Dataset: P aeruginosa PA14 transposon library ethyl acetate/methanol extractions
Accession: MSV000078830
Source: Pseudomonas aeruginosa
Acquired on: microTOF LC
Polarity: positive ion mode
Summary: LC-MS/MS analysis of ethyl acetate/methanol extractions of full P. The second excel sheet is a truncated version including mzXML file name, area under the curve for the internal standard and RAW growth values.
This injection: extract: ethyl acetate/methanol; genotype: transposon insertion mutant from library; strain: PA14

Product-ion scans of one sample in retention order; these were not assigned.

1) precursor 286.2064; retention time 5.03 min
119.0649 4
146.0641 19
147.0724 20
161.0462 4
174.0631 13
174.9396 4
175.0663 87
176.0731 12
184.0792 4
186.0582 100
187.0588 17
188.0743 20
189.0765 13
198.0824 4
200.0766 11
201.0856 9
202.0884 5
228.1121 4

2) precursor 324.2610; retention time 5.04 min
130.0750 13
143.1768 16
146.0358 13
151.0778 16
159.0715 65
160.0744 13
168.0814 16
172.0822 93
184.0795 48
185.0835 34
186.0973 13
198.0952 100
199.0996 23
225.1183 13
239.1306 13
268.1739 14
282.2798 14
310.2162 17

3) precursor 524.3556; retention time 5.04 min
85.0324 10
135.1246 7
153.1217 20
154.1327 15
169.0546 21
171.1412 12
187.0419 8
211.1366 58
245.1115 7
263.0524 8
311.1376 10
329.1495 12
331.1368 7
357.1929 63
373.2380 7
379.2548 14
381.2698 100
382.2696 14

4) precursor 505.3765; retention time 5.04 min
69.0717 3
71.0540 2
81.0739 3
85.0676 4
97.0691 10
103.0804 4
107.0878 5
111.1179 10
129.0954 2
135.1201 22
137.1326 3
146.0898 2
153.1319 100
154.1354 11
171.1398 62
172.1406 7
179.1463 3
503.1642 3

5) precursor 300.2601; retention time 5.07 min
158.0621 4
159.0718 100
160.0792 10
168.0831 6
169.0795 2
172.0792 57
173.0832 24
174.0936 2
184.0823 23
185.0868 28
186.0918 12
187.1006 4
198.0923 9
214.1222 7
228.1332 3
298.2216 74

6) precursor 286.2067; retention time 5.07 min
134.0451 5
146.0632 9
147.0681 16
158.0672 7
160.0851 4
162.0590 6
174.0590 9
175.0666 64
176.0736 5
186.0585 100
187.0615 8
188.0712 22
189.0807 11
200.0722 10
202.0863 9
227.0929 4
229.1242 4
284.2042 5

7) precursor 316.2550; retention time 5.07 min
146.0636 13
147.0699 6
159.0709 47
160.0696 6
162.0602 24
172.0757 8
174.0536 4
175.0677 36
176.0704 10
185.0816 5
186.0926 21
187.0923 7
188.0726 19
189.0817 8
198.0898 6
242.1565 6
299.2232 4
314.2149 100

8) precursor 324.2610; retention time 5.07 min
120.0476 17
159.0710 54
160.0831 19
172.0784 100
173.0827 7
177.0452 7
178.0390 17
183.0665 13
184.0756 30
184.1745 8
185.0873 27
186.0944 31
198.0943 38
199.1006 41
202.0879 12
210.0945 9
211.0936 11
225.1231 9

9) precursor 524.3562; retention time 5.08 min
110.9791 9
153.1308 50
169.0463 10
171.1421 27
180.0091 9
187.0606 15
211.1324 65
227.1025 13
245.1016 10
248.2451 11
263.1248 10
317.1292 9
335.1042 10
357.1932 100
377.1522 10
381.2627 86
382.2572 15
409.1864 11

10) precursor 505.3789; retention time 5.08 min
83.0922 2
93.0723 2
95.0840 3
97.0726 2
107.0922 4
111.1173 3
115.0787 4
123.1190 2
135.1225 14
153.1303 100
154.1344 13
155.1372 2
171.1409 47
172.1482 3
276.1766 2
315.1194 2
381.1986 2
411.1357 2

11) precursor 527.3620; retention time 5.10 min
167.0714 3
169.0517 8
187.0626 12
193.1236 3
211.1355 60
212.1352 18
227.0928 3
229.1338 3
266.2879 3
269.1143 4
269.1875 3
271.7243 4
288.1143 3
357.1931 100
358.1963 13
381.2643 79
382.2661 18
383.2607 3

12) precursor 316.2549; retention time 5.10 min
128.9145 7
146.0625 7
158.0619 6
159.0716 90
160.0733 12
162.0592 22
172.0775 42
174.0581 5
175.0676 39
176.0692 9
186.0950 38
188.0730 11
190.0839 10
200.0999 6
209.0904 7
250.9844 6
298.2231 11
314.2157 100

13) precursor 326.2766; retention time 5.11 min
132.0819 5
158.0672 5
159.0701 57
172.0787 50
172.1517 4
173.0824 14
184.0812 17
185.0796 12
190.0379 11
198.0975 23
199.0925 8
200.1188 5
210.0913 8
211.1028 5
215.1040 5
224.1057 5
324.2361 100
324.3745 4

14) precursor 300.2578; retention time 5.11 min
136.0822 11
159.0708 63
160.0774 7
172.0809 31
173.1065 7
175.0634 16
181.0797 7
184.0807 30
185.0875 6
188.0645 10
197.0811 8
198.0983 10
214.1328 8
223.1144 12
256.1815 8
284.2109 12
298.2208 100
298.3196 7

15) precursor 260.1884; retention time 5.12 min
106.0722 11
130.0387 18
146.0631 13
148.0688 13
158.0672 17
159.0740 15
162.0555 9
172.0897 15
175.0629 100
176.0667 27
186.0628 18
187.0640 14
188.0702 25
189.0833 12
202.0969 21
258.1535 15

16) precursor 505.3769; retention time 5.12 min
81.0746 6
83.0893 2
93.0738 4
95.0905 4
97.0678 10
101.0648 2
107.0902 4
109.1027 2
111.1212 8
125.1429 2
128.0402 2
135.1192 26
136.1194 4
153.1305 100
154.1347 13
171.1425 35
172.1411 6
189.1582 2

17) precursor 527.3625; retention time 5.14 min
85.0265 4
116.9943 3
168.9302 4
175.9950 3
182.9975 3
187.0589 7
206.7814 3
207.0198 4
211.1358 53
212.1357 10
227.0927 4
281.1375 7
357.1902 87
358.1913 16
381.2610 100
382.2697 19
411.2070 3
510.2955 4

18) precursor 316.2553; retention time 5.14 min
146.0630 8
158.0626 7
159.0702 100
160.0754 8
162.0567 25
163.0608 6
172.0764 20
173.0819 5
174.0554 6
175.0662 29
176.0673 7
186.0923 23
188.0746 7
201.1194 4
214.1218 4
227.1024 3
298.2177 8
314.2130 37

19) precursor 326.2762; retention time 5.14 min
146.0268 6
158.0671 7
159.0720 16
160.0770 11
172.0798 33
173.0795 11
182.0978 8
184.0766 25
185.0858 6
186.0888 13
190.0311 8
198.0957 22
199.0978 7
201.1194 7
210.0822 5
253.1399 7
296.1874 6
324.2343 100

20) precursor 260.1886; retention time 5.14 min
92.0604 12
132.0818 16
146.0625 29
147.0723 22
159.0655 11
175.0660 100
176.0731 29
187.0639 13
188.0718 44
200.1172 10
258.1542 11

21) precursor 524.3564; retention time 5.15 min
98.9803 10
135.1199 10
153.1294 42
171.1360 35
172.1433 11
186.0192 11
210.0852 10
211.1345 76
212.1320 11
213.0800 11
311.1600 13
313.0970 13
323.1357 11
337.2125 13
341.1404 11
357.1925 77
381.2651 100
411.2188 12

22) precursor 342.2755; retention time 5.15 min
86.0995 29
107.0922 45
159.0740 83
162.0589 50
172.0761 100
175.0660 36
184.0867 45
186.0921 51
198.0948 65
200.1086 39
225.0800 27
230.1233 29
231.0579 28
242.1279 30
267.2039 26
298.2094 31
325.2405 31
340.2300 96

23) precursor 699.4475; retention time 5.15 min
170.0422 12
211.1346 19
315.1058 63
317.1025 11
333.1330 13
358.1962 9
407.2766 100
408.2939 25
409.2993 20
410.2982 11
503.2476 37
504.2480 12
532.2702 13
536.7355 9
541.2343 10
553.3300 18
554.3423 16
555.3539 11

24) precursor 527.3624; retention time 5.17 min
85.0323 8
169.0525 10
171.1494 4
177.0111 4
187.0615 14
211.1338 75
212.1352 13
239.1304 4
245.0387 5
270.1893 6
357.1896 100
358.1976 15
381.2631 89
382.2634 19
383.2677 7
393.4543 4
422.8499 5
503.4926 4

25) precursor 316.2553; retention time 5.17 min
130.0727 7
158.0585 23
159.0714 100
160.0732 9
162.0557 23
172.0805 13
173.0876 14
175.0636 30
176.0710 7
186.0886 11
187.0681 8
188.0739 16
189.0789 8
200.1261 7
214.1233 8
242.1662 7
298.2188 8
314.2177 68

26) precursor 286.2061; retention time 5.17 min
133.0578 6
146.0610 9
147.0661 10
162.0588 15
171.0660 5
174.0616 9
175.0664 100
176.0656 10
186.0585 81
187.0573 16
188.0746 31
189.0831 15
200.0741 13
201.0795 8
202.0903 12
226.1234 6
229.1239 8
247.1259 5

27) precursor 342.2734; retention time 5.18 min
149.0164 23
158.0632 41
159.0678 100
160.0827 25
172.0795 44
174.0637 19
184.0768 52
186.0935 22
187.0638 16
196.0765 15
198.0915 36
200.0660 17
229.1432 15
239.1304 33
241.2346 14
324.2509 20
325.2505 22
340.2337 72

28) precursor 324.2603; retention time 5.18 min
159.0709 80
160.0789 40
172.0794 86
182.0989 13
183.0663 22
184.0777 100
185.0868 58
186.0915 19
190.0485 12
197.0898 21
198.0955 89
199.1031 27
200.1171 16
211.1223 17
214.1243 26
224.1118 16
225.1204 13
257.1820 12

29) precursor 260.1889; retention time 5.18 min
91.0601 30
123.0976 23
146.0588 48
147.0691 48
158.0639 55
159.0671 46
162.0588 28
175.0653 100
176.0730 44
177.0535 18
186.0939 27
189.0831 23
218.1246 25
258.1438 33

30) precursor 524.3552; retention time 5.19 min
73.0339 9
83.0515 11
153.1295 30
171.1396 10
187.0455 8
211.1332 72
215.1412 9
245.1096 17
263.1245 7
305.1362 13
329.1329 7
331.1598 7
357.1905 88
358.2012 9
381.2666 100
382.2567 9
397.2155 11
419.2138 9

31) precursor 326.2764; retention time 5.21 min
105.9015 4
154.0695 4
158.0590 3
159.0719 18
160.0765 11
168.0838 5
172.0790 70
173.0868 24
183.0702 4
184.0786 35
185.0846 9
186.0957 5
190.0348 4
198.0951 38
199.1043 13
225.1181 5
308.7917 4
324.2370 100

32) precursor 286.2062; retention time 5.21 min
146.0652 29
147.0703 19
153.0585 10
154.0616 10
158.0623 14
159.0703 12
165.0505 11
172.0802 8
174.0573 21
175.0640 87
176.0693 29
186.0582 100
187.0632 20
188.0748 30
200.0745 20
202.0875 13
214.0859 8
284.1676 8

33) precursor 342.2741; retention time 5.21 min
95.0876 35
159.0728 93
160.0757 63
162.0588 95
163.0665 36
171.1411 41
172.0850 94
173.0141 35
175.0743 51
176.0766 49
184.0750 64
188.0732 34
196.0775 48
226.1330 38
244.1342 41
324.2402 61
325.2403 35
340.2282 100

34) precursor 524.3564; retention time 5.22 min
116.9873 6
135.1267 13
147.0002 7
153.1316 39
169.0505 10
171.1394 16
172.1515 6
173.0141 7
187.0655 16
201.0107 10
211.1349 56
269.1108 8
281.1241 7
287.1194 6
357.1939 100
381.2619 96
415.2486 11
433.2551 7

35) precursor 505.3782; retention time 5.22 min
69.0727 2
83.0863 1
85.0323 2
93.0710 3
95.0866 3
97.0681 6
101.0673 2
107.0904 3
109.1091 1
111.1157 4
115.0786 2
135.1205 26
136.1285 5
153.1315 100
154.1305 7
171.1429 56
172.1457 6
270.8316 1

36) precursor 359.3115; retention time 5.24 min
69.0766 10
81.0770 5
93.0711 23
94.0774 8
95.0878 7
97.0689 14
101.0714 7
105.0442 7
107.0898 13
109.1022 15
111.1202 18
129.1318 8
135.1214 46
153.1304 100
154.1332 6
171.1402 32
172.1436 7
236.1144 9

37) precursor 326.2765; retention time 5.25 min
146.0314 26
158.0754 14
159.0676 35
160.0820 14
172.0802 93
173.0920 26
175.0916 11
184.0834 14
185.0948 14
186.0977 16
190.0304 20
195.0997 11
198.0957 46
200.0995 12
201.1106 18
270.1927 14
324.2339 100

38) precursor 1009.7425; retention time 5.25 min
111.0498 2
129.0583 3
135.1204 5
147.0685 2
153.1310 47
154.1336 4
171.1423 100
172.1438 7
189.1526 28
190.1561 4
239.0968 4
257.1088 3
275.1150 5
293.1264 11
323.2616 3
341.2717 10
359.2825 13
360.2862 3

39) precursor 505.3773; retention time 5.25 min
83.0923 1
85.0302 1
93.0737 2
95.0891 3
97.0677 4
107.0886 3
108.0907 1
109.1040 2
111.1174 7
115.0738 1
135.1210 21
136.1231 3
153.1310 100
154.1351 9
171.1413 47
172.1409 3
189.1502 2

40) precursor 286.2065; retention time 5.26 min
146.0664 20
147.0715 20
158.0616 10
159.0787 17
174.0600 7
175.0679 66
176.0673 12
186.0570 100
187.0602 20
188.0748 30
189.0784 9
198.0938 6
200.0767 12
202.0927 10
203.0952 6
204.1048 17
228.1317 7
229.1314 7

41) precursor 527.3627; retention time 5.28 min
169.0494 5
174.0558 3
183.0741 3
185.0212 4
187.0591 10
188.0683 3
211.1338 61
212.1337 3
213.1642 3
229.0474 3
261.1129 3
314.1136 3
317.1259 4
357.1914 66
358.1891 8
381.2634 100
382.2679 18
383.2639 3

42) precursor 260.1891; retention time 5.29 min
119.0721 8
146.0610 17
147.0775 20
175.0671 100
176.0701 26
186.0663 23
188.0717 20
189.0785 8
258.1548 7

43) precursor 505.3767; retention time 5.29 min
69.0716 2
79.0638 3
81.0713 4
83.0898 3
93.0665 3
97.0697 4
107.0924 5
125.1431 2
129.0650 4
135.1230 23
136.1209 11
153.1311 100
154.1318 18
163.1484 3
171.1420 49
172.1437 4
189.1530 3
288.1906 3

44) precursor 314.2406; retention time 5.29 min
146.0670 32
147.0702 45
158.0514 28
170.0892 26
175.0697 69
184.0827 30
185.0905 39
186.0690 73
188.0750 100
197.0277 24
213.0805 47
216.0965 23
221.1577 23
228.0963 21
245.1063 49
263.1046 23
294.7856 27
312.2278 32

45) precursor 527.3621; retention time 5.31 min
85.0266 12
170.0508 12
171.1331 15
187.0583 18
211.1328 59
212.1382 15
240.1473 15
243.1597 13
260.1659 22
263.0527 15
304.8288 15
316.1276 16
328.1052 12
352.2691 13
357.1922 55
358.1967 13
381.2626 100
382.2625 21

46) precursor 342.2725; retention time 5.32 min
118.0448 11
132.0454 11
156.0941 12
159.0718 100
160.0777 11
172.0803 56
175.0650 16
186.0947 12
188.0681 13
198.0848 10
200.1096 16
202.1243 11
210.0947 23
214.1331 10
216.1014 11
225.1281 12
324.2289 80
325.2402 15

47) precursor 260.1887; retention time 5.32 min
146.0560 16
147.0668 22
159.0707 10
172.0767 12
175.0686 100
176.0664 16
186.0597 11
187.0642 12
188.0856 13
200.0724 11
203.0861 16
221.1575 12
258.1443 11

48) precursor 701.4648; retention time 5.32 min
130.0606 15
169.0465 23
211.1361 42
239.1675 11
291.0543 12
315.1126 32
316.1109 19
357.1807 11
385.2045 11
409.2912 100
410.2965 34
503.2654 21
504.2597 19
526.8144 12
532.2892 33
533.3010 11
555.3449 46
556.3648 11

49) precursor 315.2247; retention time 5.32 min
144.0401 17
146.0591 27
147.0751 14
148.0379 15
174.0591 15
175.0677 100
176.0798 16
184.0772 20
185.0557 13
186.0568 52
187.0642 28
188.0708 39
196.1160 21
199.0639 12
202.0972 12
245.1066 12
259.0669 13
313.2449 15

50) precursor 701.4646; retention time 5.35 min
149.0090 5
169.0441 12
211.1348 9
239.1645 5
271.1261 6
315.1119 63
316.1079 7
333.1278 7
357.1894 7
409.2931 100
410.3103 19
503.2467 25
504.2450 7
531.2872 11
555.3524 29
556.3542 11
647.0321 5
673.1190 5

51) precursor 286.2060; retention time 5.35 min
119.0720 10
130.0679 8
146.0653 7
147.0701 24
159.0815 13
166.0647 8
169.0880 9
171.0664 7
174.0557 8
175.0658 100
176.0629 8
183.0754 8
186.0601 61
187.0522 10
188.0767 27
200.0926 16
211.1031 7
272.2083 7

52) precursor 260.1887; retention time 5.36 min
93.0109 11
96.0911 15
146.0618 19
147.0693 33
162.0592 9
175.0657 100
176.0733 14
177.0665 9
186.0613 26
188.0551 15
213.1083 10
214.0865 11
258.1547 11

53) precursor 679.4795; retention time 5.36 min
97.0679 11
111.0496 14
135.1190 24
153.0590 14
153.1306 100
154.1337 13
163.1506 74
164.1520 9
171.0672 10
171.1408 86
172.1452 9
181.1614 58
182.1669 13
199.1720 83
217.1843 12
239.0905 13
275.1158 11
293.1264 12

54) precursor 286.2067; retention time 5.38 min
83.0865 8
146.0668 29
147.0709 32
159.0706 8
161.0790 7
172.0766 7
174.0579 19
175.0652 87
176.0798 13
184.0791 7
186.0569 100
187.0621 13
188.0752 28
189.0747 10
198.1027 7
200.0708 11
202.0845 7
229.1437 8

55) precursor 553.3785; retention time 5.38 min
102.0992 12
185.0904 12
194.1126 10
211.1324 100
212.1415 25
239.1605 12
245.1017 14
260.1761 14
284.1789 11
286.1811 18
323.1361 14
324.2141 11
357.1895 91
407.2865 98
408.2858 21
409.2912 29
509.1017 12
551.3510 11

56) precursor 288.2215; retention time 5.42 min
115.1264 8
130.0614 9
146.0615 12
147.0671 13
148.0762 8
159.0685 22
172.0812 7
175.0664 83
176.0687 12
186.0560 82
187.0549 12
188.0727 19
189.0837 15
200.0763 7
201.0851 11
202.0851 11
231.1254 8
286.1816 100

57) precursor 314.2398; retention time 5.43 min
101.0006 28
146.0664 17
159.0863 17
175.0636 52
176.0624 25
186.0550 100
187.0549 31
188.0692 74
189.0830 20
200.1169 28
201.0920 22
202.0859 24
214.0858 17
217.0244 21
296.3297 34
312.1273 17

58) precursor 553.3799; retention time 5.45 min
209.9552 9
211.1329 64
212.1385 16
224.1144 7
239.1594 9
242.1556 7
244.1435 9
255.1511 7
264.1381 8
289.0879 7
357.1879 91
358.2083 15
381.2008 7
385.2272 9
407.2782 100
408.2814 18
409.2863 25
509.0850 10

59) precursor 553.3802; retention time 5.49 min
169.0544 8
205.0891 11
211.1324 100
229.1722 9
237.1337 8
239.1600 9
297.1974 12
304.2053 8
326.2252 7
355.1142 9
357.1920 72
358.1870 22
359.2081 9
407.2746 82
408.2739 36
409.2905 28
419.2138 8
451.4199 12

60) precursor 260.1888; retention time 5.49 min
129.0591 39
146.0645 71
147.0697 68
159.0703 33
172.0763 38
174.0637 31
175.0652 63
176.0686 100
177.0535 29
185.0900 32
188.0748 64
258.1575 67

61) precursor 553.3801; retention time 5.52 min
153.1299 9
169.0517 7
177.0084 7
187.0617 10
198.0849 8
211.1349 61
213.1363 9
221.0345 7
242.1569 7
357.1915 91
358.1921 20
383.1931 10
385.2310 7
390.2630 7
407.2816 100
408.2875 14
409.2971 28
433.4819 9

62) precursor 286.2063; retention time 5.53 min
144.0555 8
146.0639 12
147.0724 13
148.0845 7
159.0691 9
160.0773 7
172.0816 14
175.0663 100
176.0689 14
186.0573 57
188.0798 20
189.0807 9
196.0893 7
198.0939 7
210.0948 11
269.1879 7
270.1928 8
284.2006 7

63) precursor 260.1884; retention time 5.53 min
146.0592 13
147.0729 21
154.0700 12
162.0592 15
168.0866 25
175.0659 100
186.0759 15
188.0683 21
189.0661 19
200.0898 14
215.1231 25
227.1028 15
258.1548 19

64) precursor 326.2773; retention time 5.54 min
139.0279 47
146.0592 38
159.0788 29
169.0880 37
172.0741 100
173.0816 36
177.0116 29
183.0323 27
184.0784 91
185.0105 36
185.0840 72
189.0135 27
198.0991 71
204.0958 40
221.0534 33
222.0208 30
289.1479 37
305.1295 36

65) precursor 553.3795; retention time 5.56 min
154.1568 7
169.0499 8
185.0166 5
187.0576 20
191.0166 5
211.1343 81
212.1337 14
258.1669 5
268.1507 5
273.2079 6
313.1041 5
357.1942 93
358.1924 14
383.2089 5
407.2825 100
408.2785 25
409.2940 38
431.7841 6

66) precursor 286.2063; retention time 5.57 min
120.0616 11
130.0677 16
145.0592 10
146.0621 32
147.0681 22
165.0671 13
172.0729 11
175.0676 56
186.0589 100
187.0592 9
188.0721 12
198.0970 21
200.0703 25
201.0815 18
202.0879 18
213.0801 11
240.1470 9
284.3398 10

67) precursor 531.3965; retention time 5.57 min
81.0757 14
97.0703 14
107.0878 14
119.0917 17
135.1188 30
137.1366 11
153.1304 100
154.1330 13
161.1360 48
163.0830 9
163.1485 30
171.1408 35
179.1431 19
180.1459 12
181.1607 18
199.1702 20
385.1915 9
511.3285 13

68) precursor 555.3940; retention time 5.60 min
131.0072 11
169.0504 11
187.0617 29
211.1342 76
221.0246 13
237.1457 15
239.1632 29
269.1457 11
357.1925 61
383.2026 13
385.2247 18
407.2790 49
408.2829 41
409.2945 75
410.3048 43
437.2318 15
497.0916 10
553.3307 100

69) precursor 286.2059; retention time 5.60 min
113.9737 8
144.0553 7
146.0666 15
154.0618 7
159.0733 12
167.0714 9
174.0625 9
175.0646 100
176.0667 15
184.0808 10
185.0867 7
186.0576 70
188.0696 16
189.0833 7
198.0936 14
200.0710 10
201.0800 7
202.0879 7

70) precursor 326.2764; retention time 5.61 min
112.9959 34
159.0764 61
168.0751 27
172.0765 35
184.0778 46
185.0863 100
186.1025 30
191.0346 21
198.0936 37
209.1013 22
227.0832 37
244.1444 33
284.1679 23

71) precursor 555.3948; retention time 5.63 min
169.0481 7
173.0140 6
187.0680 10
208.0848 5
211.1319 48
212.1317 6
239.1620 12
313.1011 10
357.1903 61
358.1946 14
385.2251 27
409.2900 100
410.3053 14
411.3030 8
429.2968 6
439.1392 5
499.9372 8
537.3303 5

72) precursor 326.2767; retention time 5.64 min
128.0617 17
129.0518 17
145.0513 18
159.0687 92
172.0735 17
173.0475 21
175.0658 25
180.0531 21
184.0843 91
185.0205 16
185.0878 100
186.0885 25
190.0308 22
193.0922 18
198.0932 54
200.1101 26
237.1237 18
249.1393 22

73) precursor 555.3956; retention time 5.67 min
169.0524 7
187.0637 14
211.1331 57
212.1344 7
214.0762 6
239.1659 8
261.0806 6
291.1509 6
296.1976 5
313.1074 6
357.1924 47
358.1898 10
385.2241 19
409.2935 100
410.3009 26
411.2108 7
423.2008 7
451.2319 7

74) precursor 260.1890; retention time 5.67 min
133.9930 26
159.0780 58
160.0684 33
175.0633 100
176.0706 47
186.0448 28
188.0761 23
221.0997 31
228.1307 34
245.1107 23
245.2105 35
258.1432 22
